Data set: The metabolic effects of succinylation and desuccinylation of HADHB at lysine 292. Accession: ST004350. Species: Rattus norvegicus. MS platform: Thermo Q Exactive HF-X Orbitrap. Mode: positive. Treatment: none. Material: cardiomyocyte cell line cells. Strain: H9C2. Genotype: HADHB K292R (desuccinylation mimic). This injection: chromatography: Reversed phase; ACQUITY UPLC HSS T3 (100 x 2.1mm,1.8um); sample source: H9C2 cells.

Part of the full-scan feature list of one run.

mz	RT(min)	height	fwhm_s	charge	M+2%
429.3176	7.67	3.4e6	8	1	-
496.4201	7.67	1.4e6	7	1	-
377.3252	7.67	9.2e5	7	-	-
602.4722	7.67	8.2e5	6	-	-
443.3358	7.68	2.9e6	11	1	-
514.4202	7.68	1.2e6	5	-	-
378.3580	7.68	7.9e5	6	-	-
355.2822	7.70	4.7e6	5	1	-
333.2993	7.70	4.7e6	5	1	-
350.3275	7.70	3.4e6	5	1	-
371.2538	7.70	1.3e6	5	1	-
750.5384	7.70	1.0e6	14	-	-
588.3937	7.71	8.0e5	5	-	-
981.7082	7.72	1.8e6	5	1	-
936.6767	7.73	8.4e6	6	-	-
730.5312	7.73	1.5e6	25	-	-
937.6919	7.75	3.8e6	4	1	-
897.6107	7.75	2.8e6	5	1	-
913.5845	7.75	1.7e6	6	1	22
962.7350	7.75	1.4e6	10	1	28
941.6355	7.75	1.4e6	4	1	-
957.6080	7.75	9.4e5	6	1	-
707.5540	7.76	1.0e6	11	-	-
853.5854	7.77	5.6e6	5	1	-
869.5610	7.77	2.9e6	5	1	24
94.2900	7.77	8.0e5	4	-	-
809.5569	7.78	9.9e6	5	1	11
806.6207	7.78	5.4e6	4	-	-
825.5307	7.78	4.8e6	5	1	19
89.3985	7.78	1.3e6	5	-	-
807.6097	7.78	1.1e6	3	-	-
781.4995	7.80	5.9e6	6	-	-
782.5128	7.80	1.8e6	8	-	-
84.5066	7.80	1.5e6	5	-	-
788.6141	7.80	1.2e6	5	1	-
783.5016	7.80	1.0e6	4	-	-
84.5099	7.80	7.7e5	5	-	-
104.1155	7.81	1.4e6	42	-	-
79.6151	7.81	1.2e6	5	-	-
737.4758	7.82	5.3e6	3	1	15
